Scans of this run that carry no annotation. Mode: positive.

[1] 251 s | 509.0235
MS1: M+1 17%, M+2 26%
{208.0139, 30}; {241.9957, 100}

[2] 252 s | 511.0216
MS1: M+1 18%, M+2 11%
{40.9616, 4}; {94.9317, 4}; {208.0139, 20}; {209.0082, 2}; {209.0346, 2}; {210.0109, 20}; {241.9979, 100}; {242.9979, 4}; {244.0022, 83}; {263.9839, 2}

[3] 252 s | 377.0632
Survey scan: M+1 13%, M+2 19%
{207.3679, 1}; {208.0159, 100}

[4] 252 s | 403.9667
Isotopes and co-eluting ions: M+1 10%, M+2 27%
{136.9376, 6}; {208.0119, 100}

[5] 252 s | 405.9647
{40.9625, 13}; {94.9317, 8}; {136.9425, 8}; {138.9395, 8}; {176.8746, 4}; {176.8896, 1}; {208.0119, 100}; {209.0143, 3}; {210.0150, 92}; {263.9908, 1}

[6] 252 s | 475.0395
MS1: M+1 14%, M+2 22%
{208.0139, 100}

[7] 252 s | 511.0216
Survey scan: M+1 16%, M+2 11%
{40.9607, 2}; {94.9304, 3}; {172.9052, 2}; {172.9126, 2}; {208.0180, 31}; {209.0204, 4}; {210.0048, 22}; {242.0001, 84}; {243.0089, 5}; {243.9957, 100}

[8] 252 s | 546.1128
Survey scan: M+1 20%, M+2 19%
{208.0139, 100}; {377.0579, 2}

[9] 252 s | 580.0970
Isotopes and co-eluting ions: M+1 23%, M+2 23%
{208.0159, 45}; {242.0001, 100}; {377.0579, 2}; {411.0367, 2}

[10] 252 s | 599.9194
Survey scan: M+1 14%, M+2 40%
{136.9359, 12}; {208.0159, 100}; {234.9132, 18}; {241.9913, 1}; {305.9963, 34}; {332.8942, 2}; {403.9593, 6}; {404.0073, 1}

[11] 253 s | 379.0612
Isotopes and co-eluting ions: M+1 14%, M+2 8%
{40.9606, 44}; {84.9109, 5}; {109.9109, 2}; {207.9773, 3}; {208.0097, 52}; {209.0182, 5}; {209.9721, 3}; {210.0108, 100}; {281.0104, 31}

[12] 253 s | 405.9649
{40.9615, 8}; {94.9262, 4}; {136.9391, 9}; {138.9411, 7}; {176.8708, 2}; {208.0138, 100}; {209.0101, 2}; {210.0088, 78}

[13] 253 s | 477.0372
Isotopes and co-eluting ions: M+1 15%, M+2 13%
{40.9606, 2}; {94.9276, 2}; {208.0117, 100}; {209.0121, 4}; {210.0108, 88}; {281.0127, 33}

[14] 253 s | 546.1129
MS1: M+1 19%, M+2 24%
{208.0138, 100}; {377.0604, 3}

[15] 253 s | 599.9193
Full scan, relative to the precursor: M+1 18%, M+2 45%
{136.9408, 9}; {208.0138, 100}; {234.9174, 15}; {305.9912, 35}; {332.9043, 1}; {403.9647, 6}

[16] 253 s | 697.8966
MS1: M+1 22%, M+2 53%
{136.9391, 5}; {208.0117, 46}; {234.9174, 31}; {305.0456, 1}; {305.9863, 91}; {332.8940, 18}; {402.7201, 1}; {403.9703, 100}; {430.8564, 1}; {501.9330, 4}

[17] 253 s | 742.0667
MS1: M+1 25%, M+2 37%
{207.9773, 1}; {208.0117, 57}; {305.9912, 21}; {375.8961, 1}; {377.0631, 100}; {403.9506, 5}; {475.0364, 32}; {546.1054, 20}

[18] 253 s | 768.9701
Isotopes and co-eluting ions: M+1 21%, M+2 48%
{208.0138, 40}; {234.9066, 4}; {305.9888, 44}; {332.8863, 5}; {377.0604, 54}; {403.9703, 55}; {475.0364, 100}; {501.9424, 6}; {573.0184, 13}; {671.0059, 2}

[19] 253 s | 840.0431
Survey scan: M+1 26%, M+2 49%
{208.0097, 20}; {305.9888, 16}; {377.0576, 53}; {403.9675, 22}; {475.0456, 100}; {546.1054, 53}; {573.0117, 17}; {644.0937, 19}; {670.9877, 4}; {742.0717, 8}

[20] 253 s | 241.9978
{242.0021, 100}

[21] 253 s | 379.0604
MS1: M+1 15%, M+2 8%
{40.9606, 28}; {84.9135, 4}; {111.9162, 2}; {207.9793, 2}; {208.0117, 59}; {209.0202, 6}; {209.9680, 6}; {210.0128, 100}; {281.0056, 36}

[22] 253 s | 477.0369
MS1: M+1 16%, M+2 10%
{40.9606, 4}; {94.9303, 2}; {207.9753, 1}; {208.0158, 100}; {209.0141, 5}; {210.0108, 90}; {281.0127, 24}

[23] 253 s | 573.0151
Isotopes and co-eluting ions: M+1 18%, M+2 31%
{208.0138, 100}; {234.9217, 1}; {305.9838, 8}; {377.0522, 10}

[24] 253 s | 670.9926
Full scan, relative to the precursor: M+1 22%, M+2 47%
{136.9424, 2}; {208.0117, 100}; {234.9152, 4}; {305.9912, 44}; {377.0631, 59}; {403.9675, 9}; {475.0364, 14}

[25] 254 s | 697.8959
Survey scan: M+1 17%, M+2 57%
{136.9358, 5}; {208.0097, 44}; {234.9131, 20}; {305.9912, 83}; {332.8889, 18}; {403.9703, 100}; {501.9393, 3}

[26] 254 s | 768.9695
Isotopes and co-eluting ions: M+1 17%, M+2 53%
{208.0117, 28}; {234.9174, 3}; {305.9912, 38}; {332.9043, 4}; {377.0685, 42}; {403.9647, 61}; {475.0394, 100}; {501.9487, 5}; {573.0151, 9}; {670.9767, 2}

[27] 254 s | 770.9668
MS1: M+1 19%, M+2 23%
{208.0117, 65}; {210.0128, 20}; {305.9863, 51}; {307.9855, 37}; {377.0631, 68}; {379.0549, 44}; {403.9703, 53}; {405.9668, 64}; {475.0425, 95}; {477.0354, 100}

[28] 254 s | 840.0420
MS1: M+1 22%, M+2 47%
{208.0138, 16}; {305.9863, 14}; {377.0576, 53}; {403.9619, 18}; {475.0364, 100}; {546.1218, 48}; {573.0117, 14}; {644.0901, 20}; {670.9986, 3}; {742.0984, 6}

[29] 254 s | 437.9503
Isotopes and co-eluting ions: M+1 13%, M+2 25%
{136.9441, 4}; {242.0000, 100}

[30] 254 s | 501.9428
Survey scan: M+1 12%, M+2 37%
{136.9392, 10}; {208.0098, 100}; {234.9217, 3}; {305.9888, 2}

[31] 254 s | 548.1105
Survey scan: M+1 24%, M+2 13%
{40.9616, 2}; {136.9408, 4}; {207.9814, 3}; {208.0098, 87}; {209.0162, 7}; {209.9701, 2}; {210.0129, 100}; {281.0104, 81}; {377.0659, 4}; {379.0468, 4}

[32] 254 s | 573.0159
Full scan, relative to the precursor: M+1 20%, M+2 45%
{208.0138, 100}; {305.9888, 7}; {377.0659, 10}

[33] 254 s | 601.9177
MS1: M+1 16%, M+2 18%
{136.9392, 11}; {138.9378, 3}; {176.8764, 5}; {208.0138, 100}; {210.0108, 38}; {234.9239, 11}; {236.9074, 13}; {305.9888, 25}; {307.9930, 29}; {405.9782, 5}

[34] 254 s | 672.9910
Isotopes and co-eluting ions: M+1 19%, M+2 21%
{208.0159, 100}; {210.0129, 45}; {281.0081, 18}; {305.9913, 32}; {307.9880, 30}; {377.0604, 36}; {378.9757, 10}; {379.0659, 40}; {405.9584, 11}; {477.0416, 14}

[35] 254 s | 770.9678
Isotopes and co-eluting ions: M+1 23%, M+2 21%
{208.0118, 39}; {210.0129, 15}; {305.9864, 46}; {307.9905, 37}; {377.0659, 62}; {379.0632, 34}; {403.9704, 50}; {405.9641, 68}; {475.0457, 55}; {477.0385, 100}

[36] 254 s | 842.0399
{377.0522, 60}; {379.0605, 55}; {405.9669, 29}; {475.0365, 99}; {477.0478, 100}; {546.1121, 45}; {548.0480, 32}; {548.1105, 60}; {574.9982, 30}; {646.0889, 40}

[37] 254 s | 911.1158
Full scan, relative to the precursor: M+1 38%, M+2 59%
{208.0118, 11}; {377.0577, 38}; {403.9676, 6}; {475.0426, 70}; {546.1088, 100}; {573.0253, 6}; {644.0760, 43}; {715.1609, 28}; {742.0680, 15}; {813.1236, 24}

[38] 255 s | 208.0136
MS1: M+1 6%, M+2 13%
{42.3510, 100}; {43.1651, 100}; {104.1114, 100}; {105.1161, 100}; {121.0800, 100}

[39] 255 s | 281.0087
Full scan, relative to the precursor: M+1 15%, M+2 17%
{84.9110, 100}

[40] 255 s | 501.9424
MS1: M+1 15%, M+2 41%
{136.9392, 10}; {208.0138, 100}; {234.9196, 3}; {305.9839, 4}

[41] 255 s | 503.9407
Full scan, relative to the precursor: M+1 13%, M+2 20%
{94.9303, 2}; {136.9392, 16}; {138.9361, 8}; {176.8783, 5}; {208.0159, 100}; {209.0182, 5}; {210.0129, 60}; {236.9182, 4}; {305.9962, 3}; {307.9831, 4}

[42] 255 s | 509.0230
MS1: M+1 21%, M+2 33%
{136.9359, 2}; {208.0138, 23}; {241.2551, 1}; {242.0000, 100}

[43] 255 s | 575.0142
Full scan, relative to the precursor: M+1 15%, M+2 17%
{208.0138, 100}; {209.0142, 4}; {210.0047, 55}; {263.9815, 4}; {281.0057, 28}; {305.9913, 6}; {306.0085, 3}; {307.9880, 11}; {377.0550, 11}; {379.0577, 12}

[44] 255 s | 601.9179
{136.9392, 12}; {138.9378, 5}; {176.8764, 3}; {208.0138, 100}; {210.0108, 36}; {234.9131, 13}; {236.9139, 10}; {305.9864, 24}; {307.9880, 27}; {405.9612, 5}

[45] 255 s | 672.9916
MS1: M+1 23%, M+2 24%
{208.0138, 100}; {210.0108, 56}; {281.0104, 19}; {305.9937, 30}; {307.9880, 39}; {377.0632, 40}; {379.0605, 43}; {405.9584, 11}; {475.0487, 8}; {477.0385, 20}

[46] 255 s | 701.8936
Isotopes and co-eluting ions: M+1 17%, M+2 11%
{208.0159, 42}; {210.0088, 48}; {234.9153, 24}; {236.9096, 25}; {305.9864, 61}; {307.9856, 100}; {334.8943, 26}; {403.9648, 25}; {405.9669, 82}; {407.9711, 40}

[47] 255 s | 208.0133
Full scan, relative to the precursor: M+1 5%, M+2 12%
{40.0573, 100}; {40.1036, 100}; {40.2622, 100}; {40.2987, 100}; {40.6071, 100}; {41.1596, 100}; {44.0485, 100}; {121.0800, 100}

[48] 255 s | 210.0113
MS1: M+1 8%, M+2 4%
{40.8366, 3}; {40.9616, 100}

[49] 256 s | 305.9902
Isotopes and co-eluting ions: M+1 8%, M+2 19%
{109.9109, 1}; {109.9213, 3}; {136.9359, 4}; {207.9774, 4}; {208.0159, 100}

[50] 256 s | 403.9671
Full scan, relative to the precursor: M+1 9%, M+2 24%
{136.9392, 6}; {208.0118, 100}

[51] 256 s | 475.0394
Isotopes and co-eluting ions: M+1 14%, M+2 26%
{208.0098, 100}

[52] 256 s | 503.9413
{136.9359, 11}; {138.9394, 9}; {176.8708, 4}; {208.0098, 100}; {209.0162, 3}; {210.0109, 67}; {234.9153, 2}; {236.9139, 4}; {305.9790, 2}; {307.9856, 6}

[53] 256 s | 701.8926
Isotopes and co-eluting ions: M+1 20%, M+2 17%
{208.0078, 51}; {210.0088, 51}; {236.9139, 24}; {305.9913, 54}; {307.9856, 81}; {309.9889, 24}; {334.8892, 29}; {403.9648, 23}; {405.9612, 100}; {407.9513, 47}

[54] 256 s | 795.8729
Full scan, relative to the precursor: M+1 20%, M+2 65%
{208.0118, 10}; {234.9174, 12}; {305.9888, 31}; {332.8941, 29}; {403.9648, 100}; {430.8623, 6}; {501.9520, 26}; {528.8204, 2}; {528.8527, 5}; {599.9213, 18}

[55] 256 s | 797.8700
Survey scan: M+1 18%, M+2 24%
{305.9888, 40}; {307.9955, 21}; {332.8864, 43}; {334.8918, 35}; {403.9620, 91}; {405.9726, 100}; {443.9045, 18}; {501.9394, 44}; {503.9437, 63}; {601.9296, 38}

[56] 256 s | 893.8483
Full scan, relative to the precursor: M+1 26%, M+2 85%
{208.0078, 5}; {234.9239, 5}; {305.9864, 16}; {332.8966, 32}; {403.9620, 100}; {430.8711, 14}; {501.9489, 63}; {528.8592, 16}; {599.9316, 92}; {697.8936, 24}

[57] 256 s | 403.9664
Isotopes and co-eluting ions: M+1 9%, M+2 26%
{136.9408, 7}; {208.0199, 100}

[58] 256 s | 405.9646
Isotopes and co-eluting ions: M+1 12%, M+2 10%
{40.9616, 8}; {94.9262, 3}; {136.9392, 13}; {138.9361, 6}; {176.8745, 1}; {208.0118, 95}; {209.0162, 1}; {210.0129, 100}

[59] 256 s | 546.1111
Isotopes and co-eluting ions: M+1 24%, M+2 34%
{207.9733, 2}; {208.0138, 100}; {208.0523, 1}; {210.0088, 3}; {242.9957, 1}; {250.0292, 1}; {377.0659, 3}; {377.0905, 1}

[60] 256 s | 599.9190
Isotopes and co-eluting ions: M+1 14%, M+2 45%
{136.9375, 8}; {208.0118, 100}; {234.9174, 13}; {305.9888, 38}; {403.9676, 5}

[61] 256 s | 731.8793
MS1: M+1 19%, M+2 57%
{136.9359, 5}; {208.0098, 10}; {234.9217, 19}; {241.9934, 80}; {305.9864, 5}; {332.9018, 11}; {339.9821, 59}; {437.9529, 100}; {535.8950, 5}; {535.9536, 5}

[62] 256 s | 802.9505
{208.0118, 11}; {208.0280, 9}; {241.9912, 34}; {305.9937, 19}; {339.9717, 26}; {403.9648, 22}; {411.0423, 50}; {437.9441, 51}; {509.0195, 100}; {606.9944, 16}

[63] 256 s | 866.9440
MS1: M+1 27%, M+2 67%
{208.0098, 14}; {306.0011, 14}; {377.0632, 29}; {377.0823, 14}; {403.9648, 83}; {475.0304, 100}; {501.9457, 22}; {573.0118, 65}; {599.9179, 22}; {670.9806, 57}

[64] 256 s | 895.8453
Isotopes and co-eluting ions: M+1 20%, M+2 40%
{332.8966, 40}; {334.8763, 22}; {403.9676, 74}; {405.9528, 70}; {501.9520, 27}; {503.9343, 56}; {530.8647, 20}; {599.9041, 51}; {601.9055, 100}; {699.8959, 20}

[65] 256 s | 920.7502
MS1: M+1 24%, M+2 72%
{136.9392, 2}; {234.9110, 7}; {332.8915, 51}; {430.8711, 23}; {528.8560, 100}; {626.8289, 31}; {724.7984, 1}

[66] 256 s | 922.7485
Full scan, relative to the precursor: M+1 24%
{234.9196, 10}; {236.9182, 6}; {332.9018, 58}; {334.8892, 57}; {430.8652, 29}; {432.8714, 29}; {528.8463, 83}; {530.8355, 100}; {626.8184, 30}; {628.8323, 61}

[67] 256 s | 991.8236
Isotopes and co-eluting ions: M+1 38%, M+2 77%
{234.9110, 6}; {305.9913, 4}; {332.8838, 10}; {403.9705, 35}; {430.8623, 6}; {501.9394, 18}; {528.8430, 27}; {599.9247, 100}; {626.8184, 11}; {697.9010, 77}

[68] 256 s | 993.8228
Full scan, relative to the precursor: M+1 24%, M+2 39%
{403.9761, 26}; {405.9669, 29}; {501.9489, 26}; {503.9437, 19}; {530.8420, 20}; {599.9351, 60}; {601.9193, 100}; {628.8288, 18}; {697.8824, 36}; {699.8848, 74}

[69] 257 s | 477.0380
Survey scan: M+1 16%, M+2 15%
{40.9616, 3}; {94.9304, 3}; {136.9410, 3}; {208.0161, 73}; {209.0063, 3}; {209.0145, 3}; {210.0111, 100}; {280.1563, 3}; {281.0108, 80}; {318.9550, 3}

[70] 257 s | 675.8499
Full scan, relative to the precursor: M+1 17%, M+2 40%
{208.0100, 58}; {210.0091, 22}; {234.9220, 34}; {281.9515, 22}; {283.9346, 22}; {306.0064, 33}; {307.9761, 22}; {310.8484, 27}; {332.8945, 47}; {381.9171, 100}

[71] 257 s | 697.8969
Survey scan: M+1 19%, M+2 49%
{136.9410, 4}; {208.0141, 43}; {234.9177, 21}; {305.9917, 87}; {332.8945, 15}; {403.9653, 100}; {501.9464, 2}

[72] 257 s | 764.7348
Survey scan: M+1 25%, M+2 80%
{176.8748, 37}; {208.0080, 17}; {234.9177, 14}; {305.9917, 20}; {372.8352, 100}; {403.9681, 24}; {470.7955, 49}; {568.7519, 14}; {568.7653, 14}; {568.7955, 17}

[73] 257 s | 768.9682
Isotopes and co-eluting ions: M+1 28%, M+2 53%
{208.0100, 38}; {234.9113, 4}; {305.9868, 60}; {332.8842, 5}; {332.8996, 8}; {377.0582, 53}; {403.9653, 76}; {475.0463, 100}; {501.9243, 6}; {573.0193, 13}

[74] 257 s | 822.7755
{136.9410, 3}; {234.9156, 13}; {332.8945, 100}; {430.8599, 26}; {528.8502, 40}; {626.8156, 3}; {626.8332, 2}

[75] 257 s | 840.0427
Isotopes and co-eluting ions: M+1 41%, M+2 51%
{208.0100, 24}; {305.9966, 13}; {377.0746, 76}; {403.9681, 17}; {475.0402, 100}; {546.1096, 47}; {573.0227, 13}; {644.0840, 24}; {644.1196, 17}; {742.0460, 13}

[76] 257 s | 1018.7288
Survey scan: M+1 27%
{234.9242, 2}; {332.8945, 14}; {430.8774, 12}; {528.8469, 79}; {624.8575, 1}; {626.8297, 100}; {724.8296, 5}; {822.7781, 3}; {822.8063, 4}; {920.7303, 1}

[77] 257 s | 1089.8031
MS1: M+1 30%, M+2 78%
{403.9597, 15}; {501.9464, 12}; {528.8631, 20}; {599.9014, 67}; {626.8297, 25}; {697.8945, 100}; {795.8469, 20}; {795.8865, 24}; {795.9143, 11}; {893.8491, 16}

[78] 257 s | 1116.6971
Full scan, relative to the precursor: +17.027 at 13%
{332.8919, 10}; {430.8629, 7}; {528.8502, 44}; {626.8156, 100}; {724.8069, 22}; {724.8599, 4}; {822.7902, 18}; {920.7516, 12}; {920.7900, 11}; {1018.7108, 4}

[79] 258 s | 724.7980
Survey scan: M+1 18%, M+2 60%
{136.9377, 4}; {234.9177, 29}; {332.8919, 100}; {430.8687, 12}; {528.8534, 4}

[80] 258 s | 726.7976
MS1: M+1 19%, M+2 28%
{136.9361, 5}; {138.9363, 3}; {234.9177, 32}; {236.9120, 22}; {332.8945, 88}; {334.8922, 100}; {372.8379, 4}; {430.8687, 9}; {432.8632, 13}; {530.8362, 6}

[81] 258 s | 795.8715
{136.9344, 2}; {208.0100, 9}; {234.9113, 8}; {305.9917, 25}; {332.9022, 21}; {403.9681, 100}; {430.8745, 5}; {430.8920, 3}; {501.9464, 29}; {599.9083, 18}

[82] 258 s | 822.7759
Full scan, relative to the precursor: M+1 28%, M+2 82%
{136.9393, 3}; {234.9156, 16}; {332.8945, 100}; {430.8687, 32}; {528.8502, 41}; {626.8121, 4}

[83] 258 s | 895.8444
{332.8971, 29}; {334.9051, 21}; {403.9710, 88}; {405.9561, 64}; {501.9275, 30}; {503.9286, 46}; {530.8524, 19}; {599.9083, 51}; {601.9166, 100}; {699.9117, 27}

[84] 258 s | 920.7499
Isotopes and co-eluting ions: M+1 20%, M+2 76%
{136.9410, 1}; {234.9177, 5}; {332.8945, 39}; {430.8774, 21}; {527.1937, 1}; {527.2227, 1}; {528.8502, 100}; {626.8297, 34}; {724.8220, 1}

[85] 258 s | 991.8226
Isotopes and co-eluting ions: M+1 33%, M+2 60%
{332.8894, 18}; {403.9540, 21}; {403.9710, 44}; {430.8570, 7}; {501.9464, 27}; {501.9684, 15}; {528.8502, 29}; {599.9255, 97}; {626.8297, 18}; {697.9019, 100}

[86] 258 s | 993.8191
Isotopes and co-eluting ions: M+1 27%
{332.8868, 16}; {403.9794, 28}; {503.9475, 18}; {530.8524, 25}; {599.9359, 53}; {601.9097, 77}; {628.8156, 16}; {697.9019, 29}; {699.8782, 84}; {699.9042, 100}

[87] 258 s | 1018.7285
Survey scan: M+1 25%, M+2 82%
{234.9177, 3}; {332.8919, 24}; {430.8716, 23}; {527.2034, 2}; {528.8469, 99}; {624.8821, 2}; {626.8226, 100}; {724.7993, 7}; {822.7458, 4}; {920.7303, 1}

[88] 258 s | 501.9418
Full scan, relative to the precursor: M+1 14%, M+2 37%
{136.9426, 9}; {208.0201, 100}; {234.9262, 4}; {305.9989, 3}

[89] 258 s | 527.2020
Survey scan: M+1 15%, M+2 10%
{208.0140, 100}; {208.0261, 82}; {234.9133, 16}

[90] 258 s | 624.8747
{207.9998, 33}; {208.0160, 100}; {208.0282, 100}; {305.9817, 33}

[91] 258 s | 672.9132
{208.0140, 100}; {210.0110, 73}; {281.0153, 84}; {305.9989, 43}; {307.9883, 68}; {377.0634, 57}; {378.9787, 30}; {379.0115, 23}; {379.0525, 43}; {477.0389, 18}

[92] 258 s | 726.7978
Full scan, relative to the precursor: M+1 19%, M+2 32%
{136.9393, 7}; {234.9176, 39}; {236.9162, 17}; {332.8943, 100}; {334.8946, 85}; {372.8241, 4}; {430.8626, 12}; {432.8571, 16}; {528.8724, 3}; {530.8553, 7}

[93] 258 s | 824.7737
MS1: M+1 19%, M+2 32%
{234.9176, 22}; {236.9162, 8}; {332.8994, 100}; {334.8920, 64}; {430.8684, 20}; {432.8834, 26}; {528.8466, 28}; {530.8488, 45}; {628.8187, 4}; {628.8574, 3}

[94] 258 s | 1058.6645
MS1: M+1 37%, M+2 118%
{332.8994, 16}; {530.8553, 16}; {568.7850, 34}; {568.8018, 16}; {628.8398, 20}; {666.7507, 69}; {764.7281, 100}; {764.7593, 55}; {862.6912, 37}; {862.7614, 35}

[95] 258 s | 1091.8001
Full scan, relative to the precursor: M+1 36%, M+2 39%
{403.9594, 10}; {501.9460, 10}; {528.8466, 10}; {530.8456, 12}; {599.9286, 29}; {599.9527, 12}; {601.9197, 38}; {628.8398, 16}; {697.9089, 42}; {699.9038, 100}

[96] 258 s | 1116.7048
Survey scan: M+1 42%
{234.9197, 3}; {332.8661, 2}; {332.9045, 7}; {430.8742, 9}; {528.8466, 32}; {626.8223, 100}; {724.7724, 25}; {822.7937, 31}; {920.7426, 11}; {1018.7551, 4}

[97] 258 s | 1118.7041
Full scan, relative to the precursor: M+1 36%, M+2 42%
{332.9020, 17}; {528.8531, 57}; {530.8197, 38}; {530.8391, 51}; {626.8223, 100}; {628.8362, 93}; {726.7788, 29}; {824.7700, 29}; {922.7434, 18}; {922.7776, 20}

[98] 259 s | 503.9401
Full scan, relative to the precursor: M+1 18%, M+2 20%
{40.9625, 2}; {136.9393, 8}; {138.9395, 6}; {208.0119, 100}; {210.0049, 36}; {234.9133, 2}; {236.9054, 2}; {305.9915, 2}; {307.9784, 3}; {307.9957, 4}

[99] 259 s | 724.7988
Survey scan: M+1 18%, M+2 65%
{136.9426, 3}; {234.9133, 29}; {332.8943, 100}; {430.8713, 12}; {528.8401, 4}

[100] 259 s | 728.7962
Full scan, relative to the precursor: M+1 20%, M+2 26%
{234.9133, 22}; {236.9162, 35}; {238.9168, 6}; {332.8969, 46}; {334.8894, 100}; {336.8982, 36}; {432.8629, 15}; {434.8621, 18}; {530.8359, 7}; {532.8451, 9}

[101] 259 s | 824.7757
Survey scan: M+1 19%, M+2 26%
{136.9393, 5}; {234.9176, 17}; {236.9184, 14}; {332.8892, 100}; {334.8920, 83}; {430.8742, 22}; {432.8717, 32}; {528.8434, 26}; {530.8521, 48}; {628.8116, 7}

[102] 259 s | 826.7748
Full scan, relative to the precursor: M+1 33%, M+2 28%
{234.9068, 16}; {236.9119, 22}; {332.8969, 64}; {334.8946, 100}; {336.8931, 39}; {430.8626, 11}; {432.8717, 35}; {434.8680, 22}; {530.8456, 46}; {532.8613, 25}

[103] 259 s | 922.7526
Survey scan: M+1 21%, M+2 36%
{234.9090, 9}; {236.9141, 4}; {332.8969, 46}; {334.8894, 26}; {430.8742, 21}; {432.8717, 18}; {528.8531, 58}; {530.8423, 100}; {626.8152, 19}; {628.8116, 45}

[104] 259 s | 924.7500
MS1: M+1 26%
{332.8917, 37}; {334.8843, 47}; {432.8688, 27}; {434.8591, 17}; {528.8596, 49}; {530.8391, 100}; {532.8386, 70}; {626.8082, 17}; {628.8151, 35}; {630.8323, 44}

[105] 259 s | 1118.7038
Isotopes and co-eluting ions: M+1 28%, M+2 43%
{432.8776, 12}; {528.8466, 28}; {530.8618, 39}; {626.8187, 75}; {628.8151, 100}; {724.7989, 13}; {726.8129, 28}; {822.7494, 11}; {824.7982, 35}; {922.7648, 17}

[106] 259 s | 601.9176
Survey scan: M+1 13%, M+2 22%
{136.9359, 16}; {138.9394, 8}; {208.0138, 100}; {210.0129, 49}; {234.9174, 13}; {236.9139, 16}; {305.9912, 34}; {307.9905, 36}; {403.9732, 5}; {405.9669, 9}

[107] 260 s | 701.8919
{208.0138, 49}; {210.0088, 34}; {236.9095, 27}; {305.9937, 49}; {307.9880, 100}; {309.9814, 23}; {334.8943, 33}; {403.9676, 35}; {405.9640, 88}; {407.9597, 52}

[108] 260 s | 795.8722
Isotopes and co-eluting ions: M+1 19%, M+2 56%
{136.9375, 5}; {208.0179, 13}; {234.9239, 11}; {305.9863, 25}; {332.8940, 23}; {403.9732, 100}; {430.8506, 3}; {430.8827, 3}; {501.9520, 28}; {599.9213, 22}

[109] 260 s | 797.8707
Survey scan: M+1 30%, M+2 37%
{234.9109, 14}; {305.9814, 38}; {307.9880, 15}; {332.9094, 30}; {334.8994, 25}; {403.9648, 100}; {405.9669, 93}; {501.9425, 23}; {503.9342, 35}; {601.9399, 31}

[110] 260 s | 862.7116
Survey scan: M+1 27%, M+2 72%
{176.8727, 11}; {234.9131, 7}; {332.8889, 7}; {372.8211, 92}; {470.7888, 68}; {530.8582, 7}; {532.8285, 7}; {568.7913, 100}; {568.8416, 7}; {666.7720, 47}

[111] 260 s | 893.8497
{305.9912, 21}; {332.8992, 34}; {403.9704, 94}; {430.8681, 18}; {501.9394, 64}; {528.8300, 21}; {528.8527, 48}; {528.8753, 20}; {599.9281, 100}; {697.9194, 21}

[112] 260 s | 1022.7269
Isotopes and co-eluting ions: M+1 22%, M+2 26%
{332.8864, 20}; {334.8917, 35}; {430.8681, 16}; {432.8772, 18}; {528.8559, 43}; {530.8517, 88}; {532.8317, 54}; {626.8182, 31}; {628.8182, 100}; {630.8212, 100}

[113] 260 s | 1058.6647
{332.8915, 9}; {470.8010, 9}; {530.8484, 9}; {568.7812, 18}; {568.8047, 9}; {626.8605, 9}; {666.7502, 51}; {764.7470, 100}; {862.6617, 14}; {862.7070, 38}

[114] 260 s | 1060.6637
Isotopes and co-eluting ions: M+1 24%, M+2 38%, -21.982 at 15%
{570.7703, 16}; {570.7938, 16}; {666.7249, 16}; {666.7502, 44}; {666.7974, 16}; {668.7510, 65}; {764.7626, 20}; {766.7418, 100}; {864.7266, 53}; {962.7064, 16}

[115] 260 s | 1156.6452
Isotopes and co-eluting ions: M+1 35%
{332.8915, 11}; {666.7357, 28}; {666.7611, 36}; {666.7902, 17}; {764.7276, 82}; {764.7548, 100}; {862.7277, 74}; {960.6800, 93}; {960.7148, 85}; {960.7758, 17}

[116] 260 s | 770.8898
{281.0128, 56}; {305.9839, 50}; {377.0686, 42}; {378.9920, 58}; {379.0714, 41}; {403.9591, 64}; {405.9640, 39}; {475.0364, 78}; {476.9618, 79}; {477.0354, 100}

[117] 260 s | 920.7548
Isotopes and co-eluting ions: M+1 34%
{234.9217, 6}; {332.8940, 36}; {430.8710, 25}; {528.8494, 100}; {626.8288, 39}; {724.7908, 1}

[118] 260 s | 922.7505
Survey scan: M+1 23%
{234.9217, 6}; {332.8889, 46}; {334.8917, 27}; {430.8856, 21}; {432.8597, 19}; {528.8397, 71}; {530.8517, 100}; {626.8112, 23}; {628.8111, 41}; {666.7575, 4}

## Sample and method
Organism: Homo sapiens
Instrument: ABI Sciex 6600 TripleTOF
Sample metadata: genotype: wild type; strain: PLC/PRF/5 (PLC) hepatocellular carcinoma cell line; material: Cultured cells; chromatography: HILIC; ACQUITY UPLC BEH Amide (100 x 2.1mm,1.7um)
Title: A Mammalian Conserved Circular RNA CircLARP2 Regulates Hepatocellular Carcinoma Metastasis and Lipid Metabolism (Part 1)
